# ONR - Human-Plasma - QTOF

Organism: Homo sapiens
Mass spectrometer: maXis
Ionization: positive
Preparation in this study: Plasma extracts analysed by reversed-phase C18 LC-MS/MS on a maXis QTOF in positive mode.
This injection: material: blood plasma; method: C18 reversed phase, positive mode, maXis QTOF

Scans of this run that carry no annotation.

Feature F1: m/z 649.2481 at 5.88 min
data = [(649.252, 0.16), (647.394, 0.06), (488.268, 0.06), (428.162, 0.07), (327.135, 0.04), (326.128, 0.21), (300.143, 0.29), (299.141, 1.00), (99.043, 0.05)]

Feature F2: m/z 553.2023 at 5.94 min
data = [(553.203, 0.51), (507.192, 0.07), (487.192, 0.04), (417.160, 0.04), (383.181, 0.07), (378.172, 0.27), (377.169, 1.00), (332.172, 0.06), (331.165, 0.18), (221.004, 0.22)]

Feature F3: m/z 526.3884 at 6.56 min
data = [(526.391, 1.00), (119.089, 0.05)]

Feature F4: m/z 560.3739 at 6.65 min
data = [(560.375, 1.00), (244.135, 0.05)]

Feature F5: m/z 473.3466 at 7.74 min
data = [(473.345, 1.00), (337.206, 0.03), (140.038, 0.14)]

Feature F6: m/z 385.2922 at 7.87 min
data = [(385.293, 1.00), (325.328, 0.05), (324.326, 0.14), (297.281, 0.09)]

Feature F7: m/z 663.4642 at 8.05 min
data = [(663.466, 1.00), (661.401, 0.03), (425.285, 0.05)]

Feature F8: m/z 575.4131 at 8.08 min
data = [(575.414, 1.00), (573.369, 0.04), (537.346, 0.02), (80.948, 0.02)]

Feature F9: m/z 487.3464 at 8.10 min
data = [(485.320, 1.00), (431.349, 0.35), (403.354, 0.36), (319.265, 0.81), (189.168, 0.34), (155.140, 0.35)]

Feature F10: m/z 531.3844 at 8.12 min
data = [(531.388, 1.00), (529.344, 0.09), (528.387, 0.04), (495.300, 0.03), (361.231, 0.04), (307.187, 0.10), (289.178, 0.06), (287.161, 0.03), (231.097, 0.03), (97.065, 0.02)]

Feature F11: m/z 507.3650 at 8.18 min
data = [(507.366, 0.93), (505.346, 0.39), (454.221, 0.27), (453.217, 0.66), (376.180, 0.12), (375.170, 0.30), (340.256, 0.19), (339.251, 1.00), (319.108, 0.13), (283.192, 0.26)]

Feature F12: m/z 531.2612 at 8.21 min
data = [(531.263, 1.00), (529.351, 0.05), (431.236, 0.04), (376.188, 0.03), (375.166, 0.03), (362.239, 0.03), (361.230, 0.11), (345.238, 0.03), (319.109, 0.04), (311.293, 0.03)]

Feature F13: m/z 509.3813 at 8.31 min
data = [(509.380, 1.00), (507.372, 0.04), (453.227, 0.04), (345.276, 0.06), (345.246, 0.05), (343.224, 0.05), (340.258, 0.05), (339.248, 0.26), (123.081, 0.08), (80.950, 0.04)]

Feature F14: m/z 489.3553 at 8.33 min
data = [(489.354, 1.00), (487.346, 0.24), (431.232, 0.08), (376.174, 0.18), (375.173, 0.93), (320.110, 0.14), (319.111, 0.52), (263.241, 0.06), (263.046, 0.35), (153.127, 0.21)]

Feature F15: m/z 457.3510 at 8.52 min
data = [(457.350, 1.00), (398.259, 0.05), (345.240, 0.04), (343.221, 0.14), (261.141, 0.04), (151.150, 0.04)]

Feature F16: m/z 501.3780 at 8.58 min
data = [(501.378, 1.00), (499.331, 0.04), (223.094, 0.04), (97.067, 0.04)]

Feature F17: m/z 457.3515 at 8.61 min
data = [(457.350, 1.00), (402.350, 0.07), (385.232, 0.05), (383.331, 0.06), (138.906, 0.05), (95.087, 0.08)]

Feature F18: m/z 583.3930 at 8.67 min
data = [(583.391, 1.00), (581.359, 0.07), (547.307, 0.04), (179.069, 0.05), (80.947, 0.05)]

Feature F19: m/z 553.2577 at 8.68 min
data = [(553.256, 0.67), (551.634, 0.47), (550.627, 1.00), (521.315, 0.04), (419.186, 0.03), (361.231, 0.05), (193.081, 0.03)]

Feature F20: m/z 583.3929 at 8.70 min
data = [(583.393, 1.00), (581.435, 0.19), (581.359, 0.10), (580.358, 0.06), (565.381, 0.07), (551.331, 0.06)]

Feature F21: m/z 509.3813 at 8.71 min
data = [(509.382, 1.00), (507.354, 0.13), (340.254, 0.20), (339.251, 0.86), (321.240, 0.06), (299.255, 0.05), (283.265, 0.05), (281.248, 0.06), (203.067, 0.06), (161.132, 0.10)]

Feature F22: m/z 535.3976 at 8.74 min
data = [(535.396, 0.34), (533.380, 0.11), (533.331, 0.06), (503.418, 0.06), (499.332, 0.06), (341.260, 0.05), (340.253, 0.13), (339.252, 1.00), (283.188, 0.10), (149.132, 0.05)]

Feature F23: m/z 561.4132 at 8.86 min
data = [(561.411, 1.00), (559.395, 0.43), (559.344, 0.09), (559.279, 0.06), (558.381, 0.07), (339.253, 0.14), (337.233, 0.07), (302.215, 0.10), (301.210, 0.16), (140.068, 0.08)]

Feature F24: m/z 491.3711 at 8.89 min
data = [(491.371, 1.00), (489.358, 0.12), (489.285, 0.01), (322.241, 0.01), (268.142, 0.01), (265.175, 0.02), (237.146, 0.03), (209.115, 0.01), (197.081, 0.02), (109.102, 0.02)]

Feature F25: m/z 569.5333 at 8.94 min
data = [(569.534, 1.00), (567.622, 0.09), (566.623, 0.18), (551.518, 0.12), (536.337, 0.14), (535.334, 0.59), (383.172, 0.07), (317.254, 0.13), (237.113, 0.08), (197.078, 0.09)]

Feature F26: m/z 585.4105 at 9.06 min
data = [(585.410, 0.10), (583.394, 0.03), (558.020, 0.02), (363.234, 0.02), (362.237, 0.19), (361.233, 1.00), (329.150, 0.02), (311.295, 0.02), (299.142, 0.02), (269.149, 0.03)]

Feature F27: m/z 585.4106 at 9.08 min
data = [(585.411, 0.19), (381.301, 0.05), (363.238, 0.05), (362.240, 0.14), (361.233, 1.00), (287.158, 0.04), (269.141, 0.06), (109.066, 0.04)]

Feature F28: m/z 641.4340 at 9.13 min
data = [(641.433, 1.00), (639.610, 0.07), (638.620, 0.08), (608.406, 0.06), (607.392, 0.29), (312.301, 0.08), (311.297, 0.24), (283.263, 0.31), (209.081, 0.07), (181.085, 0.07)]

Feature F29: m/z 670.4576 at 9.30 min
data = [(670.454, 1.00), (668.616, 0.05), (493.329, 0.05), (312.302, 0.07), (311.298, 0.13), (283.262, 0.11), (163.072, 0.05)]

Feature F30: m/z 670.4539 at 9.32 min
data = [(670.457, 1.00), (667.645, 0.05), (667.452, 0.05), (339.134, 0.06), (312.297, 0.06), (311.292, 0.09), (283.263, 0.06), (267.122, 0.06), (242.849, 0.05), (82.944, 0.06)]

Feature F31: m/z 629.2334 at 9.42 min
data = [(629.224, 0.02), (344.104, 0.04), (343.103, 0.39), (333.107, 0.04), (332.106, 0.21), (331.102, 1.00), (242.850, 0.02), (140.068, 0.03)]

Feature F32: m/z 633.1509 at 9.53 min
data = [(633.149, 1.00), (361.027, 0.03), (358.070, 0.02), (357.067, 0.09), (356.071, 0.05), (355.069, 0.04), (299.069, 0.02), (287.008, 0.03), (225.061, 0.04), (223.063, 0.03)]

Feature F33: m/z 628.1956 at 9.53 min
data = [(371.099, 0.23), (359.031, 0.20), (357.068, 0.16), (356.071, 0.34), (355.070, 1.00), (331.104, 0.18), (299.062, 0.27), (285.010, 0.31), (225.042, 0.16), (223.064, 0.36)]

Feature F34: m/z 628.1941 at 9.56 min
data = [(371.102, 0.23), (359.030, 0.27), (356.071, 0.35), (355.069, 1.00), (343.102, 0.25), (331.103, 0.52), (299.062, 0.55), (285.010, 0.34), (225.042, 0.39), (223.064, 0.63)]

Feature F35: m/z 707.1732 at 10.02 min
data = [(707.169, 1.00), (371.105, 0.04), (359.028, 0.04), (358.069, 0.05), (357.071, 0.05), (356.077, 0.03), (355.068, 0.06), (281.052, 0.04), (224.064, 0.04), (223.064, 0.06)]

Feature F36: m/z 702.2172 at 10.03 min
data = [(429.087, 0.16), (371.099, 0.26), (359.029, 0.36), (357.066, 0.19), (356.071, 0.28), (355.070, 1.00), (299.062, 0.30), (285.010, 0.23), (281.050, 0.19), (223.064, 0.31)]

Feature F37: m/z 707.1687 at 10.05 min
data = [(707.167, 1.00), (431.086, 0.03), (359.026, 0.04), (357.066, 0.07), (356.070, 0.04), (355.070, 0.04), (283.052, 0.03), (225.058, 0.03), (223.065, 0.04), (73.049, 0.05)]

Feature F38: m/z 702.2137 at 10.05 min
data = [(429.092, 0.16), (371.100, 0.31), (359.029, 0.31), (357.066, 0.12), (356.072, 0.22), (355.069, 1.00), (341.018, 0.17), (299.063, 0.41), (285.011, 0.17), (223.063, 0.33)]

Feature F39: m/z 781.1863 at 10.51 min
data = [(781.188, 1.00), (372.104, 0.03), (361.025, 0.03), (359.025, 0.03), (358.069, 0.03), (357.069, 0.09), (356.071, 0.06), (355.069, 0.07), (299.064, 0.03), (285.010, 0.03)]

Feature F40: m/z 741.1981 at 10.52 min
data = [(415.037, 0.31), (359.029, 0.54), (355.069, 0.32), (341.018, 0.32), (300.064, 0.21), (299.061, 1.00), (281.051, 0.53), (239.093, 0.26), (221.086, 0.28), (149.044, 0.27)]

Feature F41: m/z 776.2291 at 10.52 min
data = [(429.090, 0.41), (371.100, 0.30), (359.028, 0.35), (357.066, 0.21), (356.071, 0.47), (355.069, 1.00), (341.017, 0.21), (299.064, 0.33), (285.009, 0.27), (223.062, 0.28)]

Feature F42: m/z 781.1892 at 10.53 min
data = [(781.188, 1.00), (431.083, 0.04), (361.025, 0.05), (360.031, 0.05), (357.069, 0.08), (356.070, 0.08), (355.074, 0.08), (301.060, 0.04), (284.817, 0.04), (223.064, 0.06)]

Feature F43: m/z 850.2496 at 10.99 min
data = [(445.116, 0.20), (429.091, 0.32), (371.098, 0.32), (360.028, 0.18), (359.029, 0.28), (356.069, 0.37), (355.069, 1.00), (299.062, 0.40), (281.051, 0.19), (223.064, 0.30)]

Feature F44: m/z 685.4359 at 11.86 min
data = [(685.435, 1.00), (123.041, 0.01)]

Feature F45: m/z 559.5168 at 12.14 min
data = [(559.517, 1.00), (267.125, 0.04), (239.088, 0.03), (197.078, 0.07), (195.100, 0.05), (181.084, 0.04), (179.069, 0.03), (137.056, 0.04), (123.040, 0.05), (107.967, 0.04)]

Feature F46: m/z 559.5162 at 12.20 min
data = [(559.517, 1.00), (557.412, 0.04), (557.292, 0.04), (297.131, 0.05), (255.120, 0.05), (209.080, 0.07), (197.078, 0.04), (193.082, 0.05), (181.083, 0.12), (123.041, 0.10)]

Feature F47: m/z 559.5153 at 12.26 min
data = [(559.518, 1.00), (557.489, 0.05), (557.447, 0.04), (255.121, 0.06), (237.107, 0.08), (209.079, 0.07), (197.077, 0.06), (181.082, 0.10), (137.061, 0.05), (123.039, 0.06)]

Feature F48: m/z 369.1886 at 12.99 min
data = [(369.190, 0.40), (367.170, 0.33), (237.111, 1.00), (223.093, 0.32), (209.081, 0.66), (181.085, 0.38), (179.104, 0.35), (138.064, 0.32), (137.058, 0.37), (123.041, 0.67)]

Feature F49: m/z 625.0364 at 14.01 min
data = [(623.032, 0.17), (622.028, 1.00), (558.017, 0.04), (540.006, 0.11), (477.990, 0.04), (475.994, 0.03), (455.987, 0.02), (393.972, 0.02)]
